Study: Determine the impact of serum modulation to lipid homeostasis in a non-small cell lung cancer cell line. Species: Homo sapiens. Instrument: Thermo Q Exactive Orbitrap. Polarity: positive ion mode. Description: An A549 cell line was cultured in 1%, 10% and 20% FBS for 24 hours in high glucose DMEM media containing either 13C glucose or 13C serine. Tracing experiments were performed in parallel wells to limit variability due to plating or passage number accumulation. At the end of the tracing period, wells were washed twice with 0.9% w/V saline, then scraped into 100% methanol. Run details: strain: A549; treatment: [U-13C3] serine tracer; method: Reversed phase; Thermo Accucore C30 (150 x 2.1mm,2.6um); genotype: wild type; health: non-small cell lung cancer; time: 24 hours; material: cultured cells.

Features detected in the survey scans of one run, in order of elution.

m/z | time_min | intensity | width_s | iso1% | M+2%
474.306 | 2.47 | 1.5e5 | 54 | - | -
478.301 | 2.47 | 1.5e5 | 53 | - | -
511.230 | 2.47 | 1.4e5 | 32 | - | -
400.269 | 2.47 | 1.4e5 | 35 | - | -
283.190 | 2.47 | 1.2e5 | 26 | - | -
532.311 | 2.47 | 1.1e5 | 47 | - | -
313.201 | 2.47 | 9.9e4 | 23 | - | -
364.232 | 2.48 | 3.6e5 | 41 | - | -
348.238 | 2.48 | 2.2e5 | 43 | - | -
499.230 | 2.48 | 1.6e5 | 27 | - | -
413.193 | 2.48 | 1.4e5 | 32 | - | -
353.172 | 2.48 | 8.6e4 | 25 | - | -
365.172 | 2.48 | 8.1e4 | 21 | - | -
257.174 | 2.48 | 7.8e4 | 2 | - | -
390.248 | 2.49 | 6.0e5 | 39 | - | -
471.199 | 2.49 | 2.6e5 | 31 | - | -
460.290 | 2.49 | 2.6e5 | 45 | - | -
311.185 | 2.49 | 1.8e5 | 25 | - | -
429.188 | 2.49 | 1.6e5 | 35 | - | -
267.159 | 2.49 | 1.5e5 | 16 | - | -
422.274 | 2.49 | 1.3e5 | 38 | - | -
439.209 | 2.49 | 1.3e5 | 35 | - | -
383.183 | 2.49 | 1.3e5 | 30 | - | -
395.183 | 2.49 | 1.2e5 | 28 | - | -
409.198 | 2.49 | 8.7e4 | 23 | - | -
384.238 | 2.49 | 8.0e4 | 21 | - | -
295.190 | 2.50 | 1.2e5 | 35 | - | -
339.157 | 2.50 | 1.1e5 | 24 | - | -
358.258 | 2.50 | 9.8e4 | 25 | - | -
335.219 | 2.50 | 7.9e4 | 21 | - | -
458.311 | 2.50 | 7.8e4 | 48 | - | -
427.209 | 2.50 | 7.7e4 | 24 | - | -
383.242 | 2.51 | 8.7e4 | 27 | - | -
513.210 | 2.52 | 1.6e5 | 39 | - | -
476.285 | 2.53 | 4.2e5 | 45 | - | -
425.193 | 2.53 | 2.3e5 | 33 | - | -
464.285 | 2.53 | 1.8e5 | 45 | - | -
495.235 | 2.53 | 8.2e4 | 22 | - | -
406.243 | 2.54 | 5.5e5 | 44 | 16 | -
376.259 | 2.54 | 5.0e5 | 33 | 19 | -
386.253 | 2.54 | 2.1e5 | 41 | - | -
362.253 | 2.54 | 1.6e5 | 48 | - | -
344.243 | 2.54 | 1.6e5 | 43 | - | -
504.316 | 2.54 | 1.3e5 | 53 | - | -
331.190 | 2.54 | 1.2e5 | 29 | - | -
548.343 | 2.54 | 7.9e4 | 33 | - | -
392.264 | 2.55 | 1.5e5 | 44 | - | -
393.286 | 2.56 | 2.4e5 | 32 | - | -
418.279 | 2.56 | 2.1e5 | 45 | - | -
520.311 | 2.56 | 1.3e5 | 64 | - | -
406.280 | 2.56 | 1.2e5 | 43 | - | -
448.290 | 2.57 | 2.2e5 | 50 | - | -
432.295 | 2.57 | 1.3e5 | 51 | - | -
255.195 | 2.58 | 8.5e4 | 25 | - | -
332.243 | 2.61 | 1.5e5 | 41 | - | -
430.280 | 2.62 | 1.9e5 | 49 | - | -
325.200 | 2.62 | 1.8e5 | 49 | - | -
444.295 | 2.62 | 1.3e5 | 45 | - | -
462.306 | 2.62 | 1.2e5 | 54 | - | -
518.332 | 2.62 | 1.0e5 | 50 | - | -
488.322 | 2.63 | 8.6e4 | 49 | - | -
402.285 | 2.64 | 1.1e5 | 49 | - | -
237.185 | 2.65 | 8.5e4 | 36 | - | -
376.268 | 2.65 | 8.5e4 | 46 | - | -
388.269 | 2.66 | 2.1e5 | 49 | - | -
414.285 | 2.66 | 8.5e4 | 39 | - | -
372.274 | 2.68 | 8.1e4 | 44 | - | -
285.290 | 2.69 | 6.0e5 | 36 | - | -
346.258 | 2.73 | 9.1e4 | 42 | - | -
230.248 | 2.79 | 2.9e5 | 41 | - | -
240.232 | 2.80 | 2.9e5 | 35 | - | -
309.206 | 2.80 | 8.0e4 | 40 | - | -
286.293 | 2.82 | 1.0e5 | 32 | - | -
301.285 | 2.83 | 2.4e5 | 36 | - | -
343.295 | 2.84 | 1.7e5 | 38 | - | -
446.311 | 2.87 | 8.2e4 | 58 | - | -
295.227 | 2.91 | 8.5e4 | 51 | - | -
279.232 | 2.98 | 8.4e4 | 56 | - | -
306.306 | 3.07 | 9.5e4 | 46 | - | -
297.242 | 3.10 | 9.5e4 | 42 | - | -
268.175 | 3.48 | 1.1e5 | 38 | - | -
313.321 | 3.50 | 1.3e5 | 40 | - | -
315.195 | 3.50 | 8.1e4 | 44 | - | -
312.230 | 3.54 | 1.3e5 | 39 | - | -
329.316 | 3.63 | 9.0e4 | 50 | - | -
371.326 | 3.64 | 1.7e5 | 39 | 21 | -
374.326 | 3.64 | 1.4e5 | 45 | - | -
268.263 | 3.64 | 1.2e5 | 40 | - | -
399.250 | 3.69 | 1.1e5 | 49 | - | -
528.272 | 3.93 | 8.9e4 | 43 | - | -
400.342 | 4.04 | 1.0e5 | 65 | - | -
264.253 | 4.08 | 9.2e4 | 42 | - | -
240.268 | 4.10 | 1.9e5 | 51 | - | -
494.324 | 4.11 | 1.4e5 | 45 | - | -
269.208 | 4.11 | 8.1e4 | 35 | - | -
522.319 | 4.22 | 1.5e5 | 44 | - | -
247.226 | 4.23 | 9.0e4 | 42 | - | -
307.333 | 4.38 | 1.7e5 | 40 | - | -
526.293 | 4.41 | 1.2e5 | 41 | - | -
289.323 | 4.43 | 2.5e5 | 42 | - | -
282.279 | 4.47 | 8.0e4 | 41 | - | -
503.296 | 4.52 | 1.3e5 | 41 | - | -
361.273 | 4.52 | 8.8e4 | 43 | - | -
572.334 | 4.57 | 7.8e4 | 37 | - | -
502.293 | 4.58 | 5.3e5 | 43 | - | -
554.288 | 4.62 | 1.5e5 | 43 | - | -
488.359 | 4.63 | 1.4e5 | 50 | - | -
487.355 | 4.67 | 5.4e5 | 44 | - | -
315.174 | 4.80 | 4.2e5 | 45 | - | -
360.232 | 4.85 | 1.8e5 | 44 | - | -
316.178 | 4.85 | 1.1e5 | 46 | - | -
445.308 | 4.92 | 1.5e5 | 41 | - | -
454.373 | 4.95 | 7.9e4 | 49 | 26 | -
410.347 | 4.96 | 7.7e4 | 47 | - | -
389.268 | 4.98 | 8.7e4 | 48 | - | -
309.349 | 5.03 | 1.7e5 | 43 | - | -
322.295 | 5.07 | 7.9e4 | 95 | - | -
556.442 | 5.91 | 1.1e5 | 55 | - | -
530.347 | 5.97 | 1.1e5 | 48 | - | -
485.289 | 5.98 | 1.4e5 | 51 | - | -
502.316 | 6.01 | 1.9e5 | 51 | 29 | -
429.376 | 6.04 | 1.8e5 | 53 | - | -
219.054 | 6.04 | 9.6e4 | 332 | - | -
524.334 | 6.08 | 2.7e5 | 44 | - | -
600.467 | 6.08 | 1.1e5 | 58 | - | -
512.416 | 6.21 | 1.1e5 | 52 | - | -
480.308 | 6.29 | 2.5e5 | 51 | - | -
362.368 | 6.30 | 7.8e4 | 50 | - | -
416.373 | 6.31 | 1.3e5 | 97 | - | -
522.355 | 6.34 | 5.9e5 | 65 | - | -
424.363 | 6.35 | 1.1e5 | 50 | - | -
339.289 | 6.35 | 8.1e4 | 49 | 23 | -
468.389 | 6.39 | 1.0e5 | 57 | - | -
380.337 | 6.40 | 1.3e5 | 48 | - | -
523.358 | 6.41 | 1.4e5 | 62 | - | -
363.310 | 6.52 | 1.1e5 | 44 | - | -
550.350 | 6.61 | 5.4e5 | 47 | 25 | 5
336.310 | 6.62 | 2.3e5 | 67 | - | -
319.284 | 6.63 | 1.9e5 | 58 | 19 | -
364.341 | 6.63 | 8.2e4 | 48 | - | -
219.195 | 6.64 | 1.4e5 | 911 | - | -
236.222 | 6.64 | 1.2e5 | 895 | - | -
275.258 | 6.70 | 1.6e5 | 55 | - | -
292.284 | 6.72 | 1.4e5 | 48 | 19 | -
297.239 | 6.75 | 1.1e5 | 43 | 16 | -
320.315 | 6.76 | 8.3e4 | 42 | - | -
508.303 | 6.92 | 3.6e5 | 43 | - | -
504.334 | 6.94 | 1.2e5 | 48 | 26 | -
367.284 | 6.95 | 9.5e4 | 43 | 24 | -
509.307 | 6.95 | 8.7e4 | 47 | - | -
482.360 | 7.40 | 1.7e5 | 40 | - | -
438.298 | 7.55 | 1.2e5 | 37 | 24 | -
589.225 | 7.62 | 4.7e5 | 3 | 24 | -
358.367 | 7.78 | 1.4e5 | 41 | - | -
473.340 | 7.99 | 4.3e5 | 38 | - | -
474.343 | 8.03 | 9.0e4 | 41 | - | -
356.261 | 8.28 | 1.5e5 | 40 | - | -
589.225 | 8.30 | 5.7e5 | 2 | 24 | -
574.253 | 8.30 | 3.9e5 | 2 | 18 | -
645.272 | 8.30 | 8.4e4 | 2 | - | -
596.327 | 8.38 | 6.2e5 | 2 | 26 | -
645.272 | 8.38 | 1.2e5 | 2 | - | -
311.294 | 8.74 | 1.1e5 | 45 | - | -
431.392 | 8.89 | 4.5e5 | 35 | - | -
353.341 | 8.90 | 1.1e5 | 38 | - | -
270.315 | 8.94 | 3.2e5 | 36 | 19 | -
651.442 | 9.23 | 9.4e4 | 47 | 26 | -
650.438 | 9.35 | 2.9e5 | 45 | - | -
628.498 | 9.40 | 9.6e4 | 35 | - | -
444.404 | 9.41 | 1.0e5 | 33 | - | -
416.373 | 9.54 | 1.4e5 | 43 | 23 | -
584.473 | 9.54 | 1.3e5 | 33 | 30 | -
546.353 | 9.62 | 7.7e4 | 30 | - | -
676.454 | 9.67 | 9.4e4 | 45 | - | -
540.447 | 9.68 | 1.2e5 | 36 | 30 | -
496.421 | 9.84 | 1.2e5 | 34 | - | -
452.394 | 9.92 | 9.9e4 | 33 | - | -
482.324 | 9.97 | 9.9e4 | 27 | 32 | -
408.368 | 10.12 | 9.5e4 | 31 | - | -
364.342 | 10.31 | 1.0e5 | 32 | - | -
320.315 | 10.50 | 8.1e4 | 31 | - | -
532.366 | 10.65 | 1.0e5 | 26 | 29 | -
628.194 | 10.66 | 1.4e5 | 36 | - | -
408.308 | 10.94 | 2.1e5 | 23 | 23 | -
228.196 | 10.94 | 1.3e5 | 25 | - | -
226.180 | 10.94 | 1.1e5 | 23 | - | -
244.190 | 11.00 | 1.3e5 | 24 | - | -
473.281 | 11.03 | 9.4e4 | 24 | - | -
510.392 | 11.29 | 1.1e5 | 23 | 28 | -
554.462 | 11.40 | 8.2e4 | 25 | 37 | -
466.329 | 11.42 | 1.5e5 | 23 | 23 | 17
510.436 | 11.53 | 8.9e4 | 26 | - | -
358.277 | 11.57 | 4.7e5 | 27 | - | -
359.280 | 11.61 | 9.8e4 | 26 | - | -
285.298 | 11.71 | 8.1e4 | 19 | - | -
590.228 | 11.73 | 1.3e5 | 3 | - | -
284.294 | 11.74 | 4.7e5 | 21 | - | -
501.371 | 11.79 | 4.1e5 | 20 | 26 | -
298.310 | 11.79 | 1.2e5 | 19 | 24 | -
244.190 | 11.82 | 2.0e5 | 20 | - | -
